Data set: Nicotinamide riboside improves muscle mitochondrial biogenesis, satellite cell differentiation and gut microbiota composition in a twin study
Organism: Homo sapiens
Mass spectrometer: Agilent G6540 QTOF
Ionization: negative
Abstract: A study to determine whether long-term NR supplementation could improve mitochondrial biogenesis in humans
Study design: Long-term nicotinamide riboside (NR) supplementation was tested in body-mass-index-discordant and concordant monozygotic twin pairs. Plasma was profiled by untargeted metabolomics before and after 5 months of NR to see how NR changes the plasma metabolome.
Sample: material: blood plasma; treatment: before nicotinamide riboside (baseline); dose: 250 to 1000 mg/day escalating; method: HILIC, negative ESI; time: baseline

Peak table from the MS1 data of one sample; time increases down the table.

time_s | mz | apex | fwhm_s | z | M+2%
256 | 596.999 | 1.0e3 | 44 | - | -
256 | 494.995 | 8.0e2 | 13 | - | -
256 | 613.007 | 7.8e2 | 6 | - | -
257 | 438.994 | 1.2e3 | 18 | - | -
257 | 512.998 | 9.9e2 | 24 | - | -
257 | 587.003 | 9.8e2 | 10 | - | -
257 | 786.996 | 7.5e2 | 7 | - | -
257 | 374.990 | 1.2e3 | 9 | - | -
257 | 338.992 | 1.0e3 | 12 | - | -
257 | 522.991 | 9.5e2 | 4 | - | -
257 | 492.999 | 9.1e2 | 4 | - | -
257 | 488.990 | 8.2e2 | 8 | - | -
257 | 420.998 | 8.0e2 | 7 | - | -
257 | 320.997 | 8.0e2 | 9 | - | -
258 | 692.995 | 8.2e2 | 3 | - | -
258 | 768.995 | 7.9e2 | 7 | - | -
258 | 302.989 | 7.9e2 | 6 | - | -
259 | 568.997 | 9.9e2 | 2 | - | -
259 | 713.003 | 8.3e2 | 18 | - | -
259 | 604.995 | 8.1e2 | 7 | - | -
259 | 341.001 | 1.0e3 | 17 | - | -
259 | 553.001 | 7.9e2 | 6 | - | -
259 | 887.010 | 7.4e2 | 21 | - | -
260 | 694.994 | 1.1e3 | 24 | - | -
260 | 488.997 | 9.1e2 | 15 | - | -
260 | 411.001 | 8.2e2 | 10 | - | -
260 | 446.998 | 7.7e2 | 15 | - | -
260 | 626.998 | 7.7e2 | 30 | - | -
260 | 781.000 | 7.5e2 | 20 | - | -
260 | 643.004 | 9.9e2 | 26 | - | -
260 | 704.996 | 9.1e2 | 14 | - | -
260 | 332.999 | 8.9e2 | 7 | - | -
260 | 480.997 | 8.7e2 | 13 | - | -
260 | 298.994 | 8.5e2 | 8 | - | -
260 | 725.003 | 8.1e2 | 24 | - | -
260 | 388.996 | 8.0e2 | 6 | - | -
260 | 638.993 | 7.8e2 | 7 | - | -
260 | 825.000 | 7.7e2 | 23 | - | -
261 | 412.999 | 9.6e2 | 11 | - | -
261 | 723.001 | 8.2e2 | 16 | - | -
261 | 592.997 | 8.0e2 | 9 | - | -
261 | 869.005 | 7.8e2 | 24 | - | -
261 | 362.989 | 7.8e2 | 8 | - | -
261 | 378.991 | 7.7e2 | 7 | - | -
262 | 376.991 | 9.1e2 | 18 | - | -
262 | 565.001 | 9.0e2 | 9 | - | -
262 | 648.999 | 7.9e2 | 21 | - | -
262 | 374.992 | 1.0e3 | 15 | - | -
262 | 428.996 | 1.0e3 | 18 | - | -
262 | 368.992 | 9.2e2 | 15 | - | -
262 | 424.993 | 9.1e2 | 18 | - | -
262 | 342.988 | 9.0e2 | 16 | - | -
262 | 274.995 | 9.0e2 | 10 | - | -
262 | 661.001 | 8.9e2 | 11 | - | -
262 | 657.001 | 7.9e2 | 14 | - | -
262 | 576.996 | 7.8e2 | 21 | - | -
263 | 382.998 | 1.1e3 | 15 | - | -
263 | 314.990 | 1.0e3 | 17 | - | -
263 | 464.999 | 9.8e2 | 18 | - | -
263 | 516.997 | 9.0e2 | 19 | - | -
263 | 650.996 | 9.0e2 | 13 | - | -
263 | 354.995 | 8.4e2 | 13 | - | -
263 | 572.988 | 8.0e2 | 5 | - | -
263 | 699.003 | 9.9e2 | 10 | - | -
263 | 515.004 | 9.6e2 | 6 | - | -
263 | 533.001 | 9.3e2 | 6 | - | -
263 | 454.999 | 9.2e2 | 12 | - | -
263 | 562.998 | 7.9e2 | 19 | - | -
263 | 837.005 | 7.4e2 | 19 | - | -
264 | 617.001 | 1.0e3 | 10 | - | -
264 | 422.993 | 9.4e2 | 12 | - | -
264 | 614.999 | 9.3e2 | 26 | - | -
264 | 815.004 | 8.5e2 | 20 | - | -
264 | 496.998 | 8.2e2 | 15 | - | -
265 | 594.991 | 9.6e2 | 8 | - | -
265 | 462.995 | 9.1e2 | 21 | - | -
265 | 498.997 | 8.8e2 | 18 | - | -
265 | 779.005 | 8.1e2 | 6 | - | -
265 | 821.007 | 7.9e2 | 13 | - | -
265 | 560.991 | 7.6e2 | 9 | - | -
265 | 470.989 | 9.6e2 | 4 | - | -
265 | 432.997 | 9.5e2 | 10 | - | -
265 | 456.990 | 9.1e2 | 5 | - | -
265 | 450.994 | 8.9e2 | 12 | - | -
265 | 719.004 | 8.8e2 | 4 | - | -
265 | 304.987 | 8.4e2 | 9 | - | -
265 | 606.998 | 8.1e2 | 14 | - | -
265 | 537.004 | 8.1e2 | 10 | - | -
265 | 254.989 | 7.9e2 | 17 | - | -
265 | 250.994 | 7.7e2 | 18 | - | -
266 | 230.988 | 1.1e3 | 30 | - | -
266 | 334.995 | 9.3e2 | 21 | - | -
266 | 370.994 | 8.6e2 | 7 | - | -
266 | 626.994 | 8.3e2 | 6 | - | -
266 | 717.004 | 8.1e2 | 39 | - | -
266 | 312.992 | 7.4e2 | 9 | - | -
266 | 502.994 | 1.0e3 | 12 | - | -
266 | 619.003 | 9.8e2 | 37 | - | -
266 | 392.993 | 9.2e2 | 7 | - | -
266 | 302.993 | 8.8e2 | 12 | - | -
266 | 320.999 | 8.4e2 | 7 | - | -
266 | 336.993 | 8.2e2 | 4 | - | -
266 | 436.995 | 8.1e2 | 16 | - | -
266 | 755.002 | 7.8e2 | 9 | - | -
267 | 344.988 | 1.1e3 | 9 | - | -
267 | 421.000 | 9.4e2 | 7 | - | -
267 | 731.000 | 8.4e2 | 12 | - | -
267 | 550.999 | 8.1e2 | 6 | - | -
267 | 588.993 | 8.0e2 | 10 | - | -
267 | 630.998 | 8.0e2 | 12 | - | -
267 | 555.003 | 7.9e2 | 13 | - | -
267 | 582.997 | 7.8e2 | 15 | - | -
267 | 831.005 | 7.5e2 | 8 | - | -
268 | 454.994 | 9.2e2 | 8 | - | -
268 | 572.997 | 9.2e2 | 20 | - | -
268 | 544.991 | 8.9e2 | 10 | - | -
268 | 292.988 | 8.5e2 | 10 | - | -
268 | 470.999 | 8.3e2 | 7 | - | -
268 | 430.993 | 7.8e2 | 12 | - | -
268 | 518.999 | 7.5e2 | 15 | - | -
268 | 524.992 | 7.5e2 | 10 | - | -
268 | 884.996 | 7.4e2 | 8 | - | -
268 | 535.001 | 1.1e3 | 18 | - | -
268 | 564.994 | 1.0e3 | 11 | - | -
268 | 302.990 | 9.1e2 | 5 | - | -
268 | 522.999 | 8.8e2 | 13 | - | -
268 | 468.995 | 8.7e2 | 17 | - | -
268 | 500.992 | 8.3e2 | 10 | - | -
268 | 829.006 | 7.5e2 | 11 | - | -
269 | 262.994 | 9.8e2 | 7 | - | -
269 | 711.002 | 9.4e2 | 72 | - | -
269 | 666.993 | 8.8e2 | 8 | - | -
269 | 318.986 | 8.8e2 | 9 | - | -
269 | 410.991 | 8.4e2 | 8 | - | -
269 | 296.997 | 8.3e2 | 17 | - | -
269 | 526.992 | 7.9e2 | 7 | - | -
269 | 520.992 | 7.4e2 | 8 | - | -
270 | 456.997 | 1.1e3 | 9 | - | -
270 | 384.993 | 1.1e3 | 4 | - | -
270 | 218.989 | 9.8e2 | 15 | - | -
270 | 488.992 | 9.2e2 | 7 | - | -
270 | 418.994 | 8.6e2 | 9 | - | -
270 | 748.992 | 8.0e2 | 6 | - | -
270 | 533.004 | 7.9e2 | 8 | - | -
270 | 727.001 | 7.5e2 | 9 | - | -
270 | 613.000 | 7.5e2 | 16 | - | -
270 | 406.996 | 9.6e2 | 14 | - | -
270 | 508.993 | 9.6e2 | 6 | - | -
270 | 505.005 | 9.5e2 | 9 | - | -
270 | 608.991 | 9.1e2 | 6 | - | -
270 | 506.995 | 9.0e2 | 29 | - | -
270 | 542.997 | 8.9e2 | 9 | - | -
270 | 348.993 | 8.5e2 | 17 | - | -
270 | 466.993 | 8.4e2 | 12 | - | -
270 | 685.001 | 8.1e2 | 5 | - | -
270 | 346.994 | 7.5e2 | 16 | - | -
271 | 180.990 | 1.0e3 | 27 | - | -
271 | 547.005 | 9.7e2 | 6 | - | -
271 | 426.995 | 9.1e2 | 14 | - | -
271 | 452.997 | 9.0e2 | 13 | - | -
271 | 538.992 | 8.7e2 | 7 | - | -
271 | 679.004 | 8.2e2 | 31 | - | -
271 | 514.999 | 7.9e2 | 5 | - | -
271 | 492.993 | 7.7e2 | 11 | - | -
271 | 341.000 | 1.2e3 | 10 | - | -
271 | 1015.005 | 7.5e2 | 23 | - | -
272 | 609.002 | 9.3e2 | 18 | - | -
272 | 566.999 | 9.0e2 | 5 | - | -
272 | 460.998 | 8.5e2 | 6 | - | -
272 | 118.993 | 8.4e2 | 4 | - | -
272 | 587.002 | 8.1e2 | 4 | - | -
272 | 400.999 | 7.8e2 | 3 | - | -
272 | 604.998 | 7.7e2 | 10 | - | -
272 | 394.988 | 7.7e2 | 7 | - | -
273 | 540.991 | 8.6e2 | 10 | - | -
273 | 670.998 | 8.6e2 | 18 | - | -
273 | 378.997 | 8.1e2 | 10 | - | -
275 | 1336.758 | 9.7e2 | 10 | - | -
280 | 1234.777 | 7.5e2 | 7 | - | -
281 | 894.840 | 1.0e3 | 6 | - | -
281 | 1404.746 | 8.8e2 | 9 | - | -
281 | 1302.764 | 8.6e2 | 7 | - | -
281 | 826.852 | 1.0e3 | 7 | - | -
281 | 1098.798 | 8.8e2 | 6 | - | -
281 | 314.989 | 8.1e2 | 4 | - | -
281 | 424.991 | 7.4e2 | 6 | - | -
282 | 1166.788 | 9.3e2 | 5 | - | -
282 | 318.987 | 7.8e2 | 6 | - | -
282 | 962.829 | 9.8e2 | 8 | - | -
282 | 418.986 | 7.6e2 | 2 | - | -
283 | 434.995 | 7.4e2 | 6 | - | -
285 | 556.995 | 7.7e2 | 10 | - | -
285 | 356.993 | 8.9e2 | 8 | - | -
285 | 567.001 | 7.9e2 | 11 | - | -
285 | 388.997 | 7.8e2 | 11 | - | -
285 | 501.003 | 7.6e2 | 7 | - | -
285 | 632.994 | 7.6e2 | 20 | - | -
286 | 540.999 | 7.4e2 | 4 | - | -
287 | 324.992 | 9.4e2 | 8 | - | -
287 | 450.995 | 9.3e2 | 15 | - | -
